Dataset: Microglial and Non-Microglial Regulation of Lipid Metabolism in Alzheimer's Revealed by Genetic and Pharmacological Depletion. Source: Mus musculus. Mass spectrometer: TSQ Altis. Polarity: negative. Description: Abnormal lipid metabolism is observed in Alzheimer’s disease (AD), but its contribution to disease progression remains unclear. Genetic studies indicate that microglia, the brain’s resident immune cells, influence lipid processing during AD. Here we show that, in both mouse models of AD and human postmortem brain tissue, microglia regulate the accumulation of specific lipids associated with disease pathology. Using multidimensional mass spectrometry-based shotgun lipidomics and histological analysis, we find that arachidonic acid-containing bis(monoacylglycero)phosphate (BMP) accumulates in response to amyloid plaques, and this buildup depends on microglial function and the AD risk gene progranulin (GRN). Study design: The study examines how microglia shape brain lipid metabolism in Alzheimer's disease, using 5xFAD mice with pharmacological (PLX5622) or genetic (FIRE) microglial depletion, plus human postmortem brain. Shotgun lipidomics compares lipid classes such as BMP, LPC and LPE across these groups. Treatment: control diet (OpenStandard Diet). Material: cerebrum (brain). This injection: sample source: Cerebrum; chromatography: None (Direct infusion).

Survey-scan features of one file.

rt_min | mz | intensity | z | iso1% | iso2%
0.68 | 754.8 | 1.1e5 | - | - | -
0.68 | 721.4 | 6.0e4 | - | - | -
0.68 | 639.3 | 5.1e4 | - | - | -
0.68 | 618.0 | 5.1e4 | - | - | -
0.68 | 847.7 | 4.7e4 | - | - | -
0.68 | 819.2 | 4.7e4 | - | - | -
0.68 | 606.0 | 4.5e4 | - | - | -
0.68 | 611.6 | 3.8e4 | - | - | -
0.68 | 915.8 | 3.7e4 | - | - | -
0.68 | 866.2 | 3.1e4 | - | - | -
0.68 | 895.9 | 2.8e4 | - | - | -
0.68 | 974.9 | 2.4e4 | - | - | -
0.68 | 931.7 | 2.1e4 | - | - | -
0.69 | 839.7 | 7.8e4 | - | - | -
0.69 | 699.9 | 6.6e4 | - | - | -
0.69 | 685.7 | 6.2e4 | - | - | -
0.69 | 664.8 | 5.8e4 | - | - | -
0.69 | 975.7 | 3.4e4 | - | - | -
0.69 | 953.6 | 3.0e4 | - | - | -
0.69 | 925.0 | 2.4e4 | - | - | -
0.69 | 991.7 | 2.2e4 | - | - | -
0.69 | 877.9 | 2.0e4 | - | - | -
0.71 | 857.4 | 7.2e4 | - | - | -
0.71 | 811.9 | 5.5e4 | - | - | -
0.71 | 860.7 | 4.7e4 | - | - | -
0.71 | 801.8 | 4.1e4 | - | - | -
0.71 | 843.3 | 3.6e4 | - | - | -
0.71 | 855.0 | 3.3e4 | - | - | -
0.71 | 936.3 | 3.0e4 | - | - | -
0.71 | 960.1 | 2.6e4 | - | - | -
0.72 | 665.8 | 7.4e4 | 1 | 54 | -
0.72 | 804.1 | 6.4e4 | - | - | -
0.72 | 735.9 | 6.1e4 | - | - | -
0.72 | 663.0 | 5.9e4 | - | - | -
0.72 | 731.7 | 5.7e4 | - | - | -
0.72 | 720.7 | 5.5e4 | - | - | -
0.72 | 692.4 | 5.2e4 | - | - | -
0.72 | 904.0 | 4.9e4 | - | - | -
0.72 | 711.8 | 4.7e4 | - | - | -
0.72 | 622.6 | 4.6e4 | - | - | -
0.72 | 646.6 | 4.5e4 | - | - | -
0.72 | 901.6 | 4.1e4 | - | - | -
0.72 | 640.0 | 3.8e4 | - | - | -
0.72 | 830.1 | 3.8e4 | - | - | -
0.72 | 695.9 | 3.7e4 | - | - | -
0.72 | 655.2 | 3.7e4 | - | - | -
0.72 | 704.3 | 3.6e4 | - | - | -
0.72 | 907.2 | 3.5e4 | - | - | -
0.72 | 636.5 | 3.2e4 | - | - | -
0.72 | 962.4 | 2.7e4 | - | - | -
0.72 | 983.5 | 2.6e4 | - | - | -
0.72 | 965.9 | 2.6e4 | - | - | -
0.73 | 753.7 | 9.0e4 | - | - | -
0.73 | 652.0 | 5.8e4 | - | - | -
0.73 | 817.5 | 5.4e4 | - | - | -
0.73 | 865.0 | 4.8e4 | - | - | -
0.73 | 621.6 | 4.7e4 | - | - | -
0.73 | 859.9 | 3.8e4 | - | - | -
0.73 | 942.5 | 3.5e4 | - | - | -
0.73 | 957.9 | 3.5e4 | - | - | -
0.73 | 991.0 | 3.1e4 | - | - | -
0.73 | 908.9 | 2.7e4 | - | - | -
0.75 | 796.4 | 8.5e4 | - | - | -
0.75 | 600.5 | 7.5e4 | - | - | -
0.75 | 725.6 | 6.9e4 | - | - | -
0.75 | 642.4 | 5.4e4 | - | - | -
0.75 | 789.2 | 5.2e4 | - | - | -
0.75 | 691.2 | 5.0e4 | - | - | -
0.75 | 677.7 | 4.7e4 | - | - | -
0.75 | 789.9 | 4.7e4 | - | - | -
0.75 | 878.9 | 4.7e4 | - | - | -
0.75 | 854.0 | 4.4e4 | - | - | -
0.75 | 968.6 | 4.3e4 | - | - | -
0.75 | 926.5 | 4.2e4 | - | - | -
0.75 | 705.0 | 4.0e4 | - | - | -
0.75 | 870.1 | 3.9e4 | - | - | -
0.75 | 691.9 | 3.7e4 | - | - | -
0.75 | 696.5 | 3.7e4 | - | - | -
0.75 | 918.9 | 3.7e4 | - | - | -
0.75 | 922.8 | 3.6e4 | - | - | -
0.75 | 935.6 | 3.4e4 | - | - | -
0.75 | 649.9 | 3.1e4 | - | - | -
0.75 | 985.5 | 2.6e4 | - | - | -
0.76 | 743.8 | 6.6e4 | - | - | -
0.76 | 638.2 | 6.0e4 | - | - | -
0.76 | 817.0 | 5.5e4 | - | - | -
0.76 | 671.4 | 5.3e4 | - | - | -
0.76 | 892.5 | 5.2e4 | - | - | -
0.76 | 674.9 | 5.2e4 | - | - | -
0.76 | 714.2 | 4.8e4 | - | - | -
0.76 | 667.3 | 4.6e4 | - | - | -
0.76 | 914.5 | 4.2e4 | - | - | -
0.76 | 718.2 | 4.0e4 | - | - | -
0.76 | 867.3 | 3.9e4 | - | - | -
0.76 | 955.1 | 2.8e4 | - | - | -
0.76 | 989.0 | 2.4e4 | - | - | -
0.76 | 928.8 | 2.3e4 | - | - | -
0.78 | 806.8 | 5.6e4 | - | - | -
0.78 | 705.9 | 5.5e4 | - | - | -
0.78 | 680.8 | 4.7e4 | - | - | -
0.78 | 650.8 | 4.5e4 | - | - | -
0.78 | 799.6 | 4.3e4 | - | - | -
0.78 | 978.2 | 3.7e4 | - | - | -
0.78 | 895.1 | 3.5e4 | - | - | -
0.78 | 940.7 | 3.4e4 | - | - | -
0.78 | 740.0 | 3.3e4 | - | - | -
0.78 | 803.2 | 2.9e4 | - | - | -
0.78 | 996.8 | 2.0e4 | - | - | -
0.79 | 678.8 | 5.8e4 | - | - | -
0.79 | 699.5 | 5.3e4 | - | - | -
0.79 | 800.2 | 5.0e4 | - | - | -
0.79 | 602.3 | 4.7e4 | - | - | -
0.79 | 716.0 | 3.9e4 | - | - | -
0.79 | 719.5 | 3.6e4 | - | - | -
0.79 | 652.9 | 3.5e4 | - | - | -
0.79 | 980.4 | 2.7e4 | - | - | -
0.79 | 932.0 | 2.6e4 | - | - | -
0.80 | 949.7 | 3.6e4 | - | - | -
0.80 | 669.2 | 3.6e4 | - | - | -
0.80 | 997.8 | 3.5e4 | - | - | -
0.80 | 620.4 | 3.1e4 | - | - | -
0.80 | 988.5 | 3.1e4 | - | - | -
0.82 | 738.1 | 5.6e4 | - | - | -
0.82 | 618.5 | 4.7e4 | - | - | -
0.82 | 803.5 | 3.4e4 | - | - | -
0.82 | 697.8 | 3.3e4 | - | - | -
0.82 | 939.0 | 3.1e4 | - | - | -
0.82 | 956.4 | 2.8e4 | - | - | -
0.83 | 808.8 | 5.5e4 | - | - | -
0.83 | 649.4 | 4.1e4 | - | - | -
0.83 | 920.5 | 3.6e4 | - | - | -
0.83 | 971.2 | 2.5e4 | - | - | -
0.84 | 930.9 | 3.7e4 | - | - | -
0.84 | 933.2 | 3.5e4 | - | - | -
0.84 | 660.7 | 3.3e4 | - | - | -
0.84 | 656.1 | 3.1e4 | - | - | -
0.84 | 936.3 | 1.5e4 | - | - | -
0.86 | 698.5 | 3.9e4 | - | - | -
0.86 | 800.8 | 3.2e4 | - | - | -
0.86 | 942.1 | 3.1e4 | - | - | -
0.86 | 988.0 | 2.5e4 | - | - | -
0.87 | 730.5 | 9.1e4 | - | - | -
0.87 | 810.4 | 7.4e4 | - | - | -
0.87 | 761.9 | 6.8e4 | - | - | -
0.87 | 824.3 | 5.9e4 | - | - | -
0.87 | 732.3 | 3.6e4 | - | - | -
0.87 | 877.5 | 3.1e4 | - | - | -
0.87 | 879.4 | 2.8e4 | - | - | -
0.87 | 970.1 | 2.5e4 | - | - | -
0.87 | 991.8 | 2.1e4 | - | - | -
0.88 | 625.3 | 5.5e4 | - | - | -
0.88 | 786.3 | 5.3e4 | - | - | -
0.88 | 632.5 | 4.6e4 | - | - | -
0.88 | 971.5 | 3.2e4 | - | - | -
0.88 | 670.0 | 3.2e4 | - | - | -
0.88 | 932.5 | 2.0e4 | - | - | -
0.90 | 770.2 | 4.9e4 | - | - | -
0.90 | 902.3 | 3.5e4 | - | - | -
0.90 | 663.3 | 2.9e4 | - | - | -
0.90 | 640.4 | 2.8e4 | - | - | -
0.90 | 955.9 | 2.6e4 | - | - | -
0.90 | 895.4 | 2.4e4 | - | - | -
0.91 | 723.7 | 6.2e4 | - | - | -
0.91 | 703.2 | 4.4e4 | - | - | -
0.91 | 628.3 | 4.3e4 | - | - | -
0.91 | 691.6 | 2.8e4 | - | - | -
0.91 | 970.8 | 2.8e4 | - | - | -
0.92 | 837.9 | 4.6e4 | - | - | -
0.92 | 859.2 | 3.7e4 | - | - | -
0.92 | 608.2 | 3.6e4 | - | - | -
0.92 | 897.2 | 3.2e4 | - | - | -
0.94 | 918.9 | 3.5e4 | - | - | -
0.95 | 661.1 | 4.1e4 | - | - | -
0.95 | 945.4 | 2.8e4 | - | - | -
0.98 | 721.7 | 5.2e4 | - | - | -
0.98 | 818.3 | 3.6e4 | - | - | -
